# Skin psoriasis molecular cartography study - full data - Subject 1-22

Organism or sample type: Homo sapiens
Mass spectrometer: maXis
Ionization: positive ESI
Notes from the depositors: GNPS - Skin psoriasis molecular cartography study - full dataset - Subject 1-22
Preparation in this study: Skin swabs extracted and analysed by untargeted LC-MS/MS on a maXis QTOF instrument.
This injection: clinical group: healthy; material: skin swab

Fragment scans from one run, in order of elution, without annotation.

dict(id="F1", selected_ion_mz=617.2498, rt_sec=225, mzs=[177.1101, 186.9805, 205.9639, 211.1193, 220.9530, 239.1068, 283.1177, 300.0667, 339.9748, 340.0216, 361.0798, 393.2124, 427.1271, 462.1012, 472.0124, 472.1566, 520.1174, 540.0104, 540.0460, 615.3604, 617.2540], intensities=[13, 10, 9, 10, 9, 13, 6, 7, 19, 5, 10, 11, 7, 10, 12, 10, 9, 7, 11, 8, 100])

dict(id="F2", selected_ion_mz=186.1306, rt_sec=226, mzs=[99.0629, 121.0202, 127.1002, 163.1150, 164.1069, 169.9474, 177.0126, 178.0649, 181.1248, 181.9480, 182.1245, 186.1309], intensities=[8, 8, 3, 99, 6, 4, 5, 3, 66, 5, 5, 100])

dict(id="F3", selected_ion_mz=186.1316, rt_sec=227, mzs=[113.9755, 125.0499, 127.0921, 128.0993, 145.1089, 146.1000, 152.0244, 159.0183, 163.1161, 167.1056, 171.8483, 173.0463, 181.1248, 181.9465, 182.1288, 186.1293], intensities=[9, 13, 23, 15, 19, 6, 8, 19, 100, 11, 8, 17, 24, 11, 10, 85])

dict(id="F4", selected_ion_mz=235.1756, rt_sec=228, mzs=[86.0966, 87.1038, 97.0673, 125.0310, 142.0160, 194.9871, 217.0986, 229.9956], intensities=[100, 31, 19, 25, 12, 17, 21, 23])

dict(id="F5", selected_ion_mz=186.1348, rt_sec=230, mzs=[127.0905, 128.0868, 146.1054, 162.1020, 163.1136, 163.1627, 163.9296, 164.1115, 180.0709, 181.1261, 186.1328], intensities=[8, 8, 6, 9, 100, 3, 4, 7, 6, 21, 46])

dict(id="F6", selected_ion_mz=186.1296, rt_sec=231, mzs=[85.0321, 93.0386, 116.0003, 127.0983, 142.0851, 143.8616, 145.1067, 163.1145, 163.1854, 163.7935, 164.1189, 169.1293, 181.1278, 186.1291], intensities=[6, 5, 2, 4, 4, 5, 19, 78, 2, 3, 11, 5, 12, 100])

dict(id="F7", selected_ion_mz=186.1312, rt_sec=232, mzs=[95.0871, 99.0659, 127.0916, 128.0944, 135.0845, 163.1156, 164.1140, 181.1225, 186.1322], intensities=[12, 7, 19, 8, 12, 100, 8, 57, 92])

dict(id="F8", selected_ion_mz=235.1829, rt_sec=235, mzs=[86.0961, 96.0782, 152.9530, 173.0801, 188.9658, 193.1401, 217.1655, 229.9930, 235.1800], intensities=[17, 1, 2, 3, 2, 3, 2, 3, 100])

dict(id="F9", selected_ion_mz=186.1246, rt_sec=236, mzs=[93.0686, 107.0509, 118.0733, 119.9795, 121.0710, 125.0647, 145.1044, 163.1146, 163.9375, 164.1151, 167.0750, 170.0597, 181.1241, 181.9487, 182.1269], intensities=[5, 8, 5, 8, 8, 5, 14, 100, 4, 10, 6, 8, 18, 8, 9])

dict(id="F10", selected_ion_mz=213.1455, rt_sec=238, mzs=[143.9951, 162.0006, 169.0813, 179.0355, 213.1455], intensities=[9, 11, 11, 4, 100])

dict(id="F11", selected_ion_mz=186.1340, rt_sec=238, mzs=[79.0177, 99.0613, 102.9721, 127.0937, 145.1048, 146.1038, 163.0897, 163.1146, 164.1180, 177.0140, 181.1260, 182.1334, 186.1328], intensities=[23, 20, 9, 35, 29, 6, 7, 100, 30, 8, 49, 6, 69])

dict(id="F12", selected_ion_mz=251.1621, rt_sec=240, mzs=[111.0834, 149.0953, 235.1419, 251.1652], intensities=[6, 14, 10, 100])

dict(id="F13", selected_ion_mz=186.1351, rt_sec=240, mzs=[89.0433, 99.0664, 121.0712, 121.0954, 126.0583, 127.0992, 145.1018, 146.1071, 163.1153, 164.1178, 170.0601, 181.1276, 182.1356, 183.1240, 186.1316], intensities=[8, 9, 6, 8, 5, 12, 6, 5, 100, 6, 4, 20, 4, 5, 86])

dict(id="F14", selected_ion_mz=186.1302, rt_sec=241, mzs=[75.0237, 79.0186, 99.0589, 127.0924, 127.9670, 145.1098, 146.1076, 155.1413, 158.1457, 163.1153, 164.1068, 165.1182, 169.0647, 181.1234, 181.9522, 182.1358, 186.1298], intensities=[7, 6, 6, 8, 2, 7, 8, 4, 5, 100, 3, 4, 3, 27, 3, 4, 79])

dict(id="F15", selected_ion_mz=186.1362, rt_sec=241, mzs=[75.0250, 95.0175, 100.0601, 107.0529, 117.0743, 121.0705, 125.0617, 127.0970, 145.1054, 163.1153, 164.1137, 165.1114, 171.0360, 181.0178, 181.1248, 182.1270], intensities=[4, 10, 3, 4, 6, 6, 4, 7, 9, 100, 14, 4, 5, 3, 34, 7])

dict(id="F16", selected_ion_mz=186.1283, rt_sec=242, mzs=[79.0160, 89.0436, 93.0330, 107.0558, 117.0731, 121.0698, 145.1061, 146.1097, 161.0952, 163.1139, 164.1136, 165.1082, 181.1262, 182.1228, 186.1307], intensities=[4, 7, 5, 9, 7, 8, 9, 5, 11, 100, 10, 6, 21, 7, 86])

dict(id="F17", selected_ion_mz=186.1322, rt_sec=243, mzs=[75.0257, 79.0221, 84.9562, 90.0380, 107.0561, 127.0948, 145.1062, 146.1110, 163.1143, 164.1159, 165.1224, 167.1440, 181.1261, 182.1402, 183.1223, 186.1303], intensities=[6, 6, 6, 5, 6, 5, 21, 4, 100, 9, 8, 5, 32, 7, 6, 85])

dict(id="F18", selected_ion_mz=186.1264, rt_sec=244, mzs=[77.0035, 95.0157, 126.0603, 127.0914, 135.0827, 145.1021, 147.0836, 158.9402, 163.1133, 164.1129, 165.1117, 180.0113, 181.1242, 181.2099, 182.1190, 184.1288, 186.1293], intensities=[5, 6, 3, 8, 4, 25, 6, 5, 100, 17, 4, 5, 40, 5, 5, 3, 78])

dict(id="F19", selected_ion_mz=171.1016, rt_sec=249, mzs=[83.0080, 83.0476, 99.0454, 107.0907, 111.0431, 153.0947, 171.1030], intensities=[8, 8, 25, 12, 7, 9, 100])

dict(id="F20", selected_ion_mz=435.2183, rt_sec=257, mzs=[147.0791, 153.0909, 179.0816, 196.0328, 197.1449, 211.1059, 222.0981, 225.1219, 250.1367, 253.1261, 265.1185, 265.1469, 274.1607, 279.1418, 284.1479, 297.1441, 321.1566, 322.1510, 329.1846, 339.1612, 340.1595, 359.1613, 397.1887, 415.2150, 416.2066, 417.1972, 417.2219, 435.2233], intensities=[21, 19, 18, 19, 29, 20, 33, 41, 22, 30, 21, 20, 19, 21, 19, 21, 20, 24, 20, 38, 23, 28, 27, 100, 45, 22, 24, 73])

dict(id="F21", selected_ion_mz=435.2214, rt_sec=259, mzs=[147.0750, 159.0686, 159.0846, 161.0992, 171.0788, 173.1362, 207.0633, 209.0939, 211.1089, 213.1243, 233.0322, 237.1254, 258.1068, 261.1360, 262.1447, 263.1393, 265.1524, 275.1539, 281.1283, 283.1545, 311.1654, 321.1466, 322.1584, 339.1579, 357.1680, 397.2071, 415.2108, 435.2192], intensities=[22, 19, 29, 23, 27, 18, 24, 25, 21, 35, 22, 56, 21, 26, 23, 44, 31, 24, 25, 19, 29, 19, 22, 49, 62, 47, 100, 34])

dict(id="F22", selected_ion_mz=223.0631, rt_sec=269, mzs=[163.1202, 223.0620], intensities=[39, 100])

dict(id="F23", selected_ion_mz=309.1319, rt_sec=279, mzs=[177.1595, 192.9365, 220.0184, 244.9901, 251.1334, 275.1886, 285.0979, 307.0987, 307.1382, 309.1310], intensities=[7, 6, 6, 8, 11, 6, 4, 8, 10, 100])

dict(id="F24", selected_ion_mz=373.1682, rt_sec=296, mzs=[125.1376, 137.0607, 138.0635, 177.0931, 179.0791, 180.0723, 227.1561, 276.8130, 279.0097, 279.1055, 280.9883, 355.1668, 355.9409, 356.1523, 356.2383, 371.2068], intensities=[14, 100, 15, 19, 31, 14, 10, 6, 16, 6, 6, 27, 4, 16, 16, 15])

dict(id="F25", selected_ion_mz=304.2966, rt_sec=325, mzs=[91.0535, 99.9916, 136.1156, 136.9220, 172.9452, 174.1360, 222.8830, 225.2152, 259.9240, 300.9112], intensities=[62, 54, 100, 59, 62, 50, 53, 69, 48, 45])

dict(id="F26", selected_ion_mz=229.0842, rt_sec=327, mzs=[83.0835, 84.9591, 86.0967, 151.0380, 211.2038, 229.0876], intensities=[11, 14, 9, 22, 8, 100])

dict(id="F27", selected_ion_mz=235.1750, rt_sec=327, mzs=[86.0958, 119.0462, 213.0776, 219.1213, 229.9884, 230.8766], intensities=[100, 8, 16, 18, 12, 9])

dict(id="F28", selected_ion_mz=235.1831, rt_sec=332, mzs=[86.0950, 87.1017, 119.0485, 163.0319, 235.1802], intensities=[17, 2, 2, 1, 100])

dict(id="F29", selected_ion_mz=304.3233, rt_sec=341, mzs=[91.0546, 212.2378, 213.2403], intensities=[60, 100, 19])

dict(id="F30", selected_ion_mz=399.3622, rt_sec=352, mzs=[115.0754, 209.0697, 240.2427, 296.2959, 297.2974, 379.3271, 399.3564], intensities=[2, 2, 3, 100, 17, 2, 22])

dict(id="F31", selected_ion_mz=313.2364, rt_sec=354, mzs=[153.0546, 202.0293, 230.1386, 235.2074, 272.1785, 284.1701, 288.9592, 291.1640, 313.2329], intensities=[8, 6, 10, 8, 7, 5, 6, 7, 100])

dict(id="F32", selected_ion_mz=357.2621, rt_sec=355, mzs=[97.0114, 97.0460, 107.0693, 124.0397, 187.0278, 200.9910, 214.1213, 225.2269, 263.2356, 295.2845, 296.2917, 332.3244, 339.1873, 355.3060, 357.2645], intensities=[15, 11, 31, 13, 9, 11, 7, 9, 11, 5, 12, 12, 6, 11, 100])

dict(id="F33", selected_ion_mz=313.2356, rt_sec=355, mzs=[213.0790, 230.1306, 285.9154, 311.2689, 313.2337], intensities=[9, 5, 10, 7, 100])

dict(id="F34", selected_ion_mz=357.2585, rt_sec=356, mzs=[81.9584, 107.0729, 117.0921, 265.2572, 314.1855, 316.3058, 321.7041, 333.2933], intensities=[63, 66, 71, 100, 45, 66, 87, 48])

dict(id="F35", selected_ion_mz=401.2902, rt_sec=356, mzs=[112.0567, 175.1062, 205.0403, 239.0952, 245.0846, 251.1659, 254.2510, 296.3035, 298.3025, 332.8483, 343.9424, 344.2081, 399.1821, 399.2750, 399.3225, 401.2881], intensities=[8, 10, 9, 11, 3, 9, 11, 16, 6, 8, 5, 7, 6, 8, 6, 100])

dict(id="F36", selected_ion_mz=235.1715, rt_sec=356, mzs=[86.0991, 117.9973, 175.1179, 179.1092, 224.9894], intensities=[100, 22, 21, 58, 12])

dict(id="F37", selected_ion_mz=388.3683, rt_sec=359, mzs=[88.0772, 132.1027, 133.1084, 150.1133, 166.0907, 283.2635, 284.2703, 349.1543, 368.0046], intensities=[5, 44, 6, 6, 2, 100, 9, 2, 2])

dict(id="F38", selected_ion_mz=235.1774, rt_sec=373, mzs=[86.0970, 87.1000, 90.0463, 176.9759, 212.9922, 235.1799], intensities=[35, 3, 1, 4, 3, 100])

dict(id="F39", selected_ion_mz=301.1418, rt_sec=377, mzs=[164.9186, 245.0858, 283.1743, 283.2593, 301.1437], intensities=[2, 4, 3, 4, 100])

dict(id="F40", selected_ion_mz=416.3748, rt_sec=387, mzs=[79.0539, 113.0716, 132.1062, 133.1075, 150.1092, 150.1218, 225.1605, 267.1179, 268.9826, 297.1300, 303.8195, 311.2994, 312.2983, 316.2541, 334.3049, 343.1450, 398.3682, 413.1837, 416.3784], intensities=[1, 1, 13, 2, 1, 1, 1, 1, 1, 1, 1, 31, 6, 1, 1, 1, 1, 1, 100])

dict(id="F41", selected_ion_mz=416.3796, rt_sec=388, mzs=[132.1006, 133.1008, 150.1088, 202.0975, 214.8395, 255.1143, 273.1003, 299.0761, 307.9256, 311.2957, 312.1665, 312.2966, 314.1115, 323.1387, 343.1510, 381.2265, 389.3279, 416.3735], intensities=[16, 2, 1, 1, 1, 1, 1, 1, 1, 25, 1, 5, 1, 1, 1, 1, 1, 100])

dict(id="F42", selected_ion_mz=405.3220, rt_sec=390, mzs=[85.0273, 97.0311, 109.0202, 127.0390, 145.0488, 146.0525, 146.8542, 163.0618, 189.1138, 192.9755, 285.1699, 300.0656, 303.2512, 347.2452, 386.1308, 403.2287], intensities=[30, 22, 5, 60, 100, 13, 4, 42, 10, 11, 14, 13, 36, 8, 7, 14])

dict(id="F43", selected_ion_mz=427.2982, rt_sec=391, mzs=[109.0651, 177.1060, 297.1310, 303.1831, 311.2939, 324.3304, 325.3291, 423.4417, 425.2992, 427.3047], intensities=[11, 10, 8, 9, 8, 64, 6, 4, 9, 100])

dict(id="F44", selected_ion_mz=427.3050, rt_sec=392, mzs=[195.1329, 275.1142, 285.1700, 303.2056, 307.1458, 324.3253, 325.2447, 325.3221, 325.3440, 353.2272, 359.2458, 367.1829, 367.2622, 371.1768, 385.1779, 417.1823, 425.2688, 427.3021], intensities=[10, 11, 7, 10, 9, 61, 4, 10, 10, 13, 13, 6, 10, 6, 15, 8, 12, 100])

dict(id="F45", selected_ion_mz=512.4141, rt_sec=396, mzs=[89.0594, 91.0656, 111.1137, 113.0980, 133.0881, 134.0921, 157.1200, 169.1932, 175.0259, 177.1100, 187.0263, 213.2220, 222.1360, 239.1359, 243.1335, 257.2406, 287.1467, 301.2779, 327.1916, 328.2059, 345.3064, 366.2895, 409.2719, 451.3510, 495.3802, 496.3828, 497.4004, 512.4066], intensities=[8, 3, 5, 3, 19, 3, 4, 3, 3, 26, 3, 4, 6, 4, 4, 10, 3, 7, 11, 4, 3, 5, 3, 3, 91, 25, 3, 100])

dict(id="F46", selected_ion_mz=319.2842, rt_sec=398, mzs=[85.1026, 89.0609, 100.1183, 102.0680, 130.0260, 133.0848, 151.0939, 152.0949, 213.0892, 257.2357, 275.2536, 275.2626, 319.2873], intensities=[19, 41, 6, 10, 10, 26, 100, 7, 7, 9, 7, 10, 53])

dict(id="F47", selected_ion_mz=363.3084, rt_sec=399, mzs=[133.0901, 177.1146, 195.1196, 212.9306, 253.9498, 301.2846, 305.1439, 315.1335, 327.2764, 361.3570], intensities=[81, 100, 79, 18, 25, 17, 27, 26, 24, 30])

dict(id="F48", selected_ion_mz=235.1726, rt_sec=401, mzs=[85.9765, 86.0962, 101.0536, 117.9952, 161.1289, 218.1811, 231.9279], intensities=[16, 100, 27, 19, 27, 19, 25])

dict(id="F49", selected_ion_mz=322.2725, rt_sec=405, mzs=[98.9848, 237.1124, 289.8918, 322.2708], intensities=[52, 7, 6, 100])

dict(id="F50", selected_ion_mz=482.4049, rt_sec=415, mzs=[89.0623, 123.1202, 127.1487, 133.0854, 140.0752, 151.1009, 177.1130, 183.2174, 193.0893, 193.1199, 197.0761, 219.1745, 221.1365, 231.1972, 249.1431, 271.2634, 283.1689, 284.1724, 313.2622, 316.2931, 326.2517, 421.3510, 465.3772, 466.3882, 467.3761, 468.4062, 480.2949, 480.3709], intensities=[17, 5, 4, 17, 3, 6, 16, 4, 5, 4, 4, 3, 4, 3, 4, 11, 13, 3, 4, 7, 5, 9, 100, 30, 4, 3, 4, 3])

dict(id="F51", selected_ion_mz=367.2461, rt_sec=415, mzs=[201.1495, 202.1580, 231.0845, 240.2666, 241.1440, 268.9350, 293.3017, 320.1550, 325.1983, 343.1718, 344.1575, 350.3271, 365.1642, 367.2454], intensities=[12, 4, 4, 3, 4, 3, 5, 5, 3, 7, 5, 1, 4, 100])
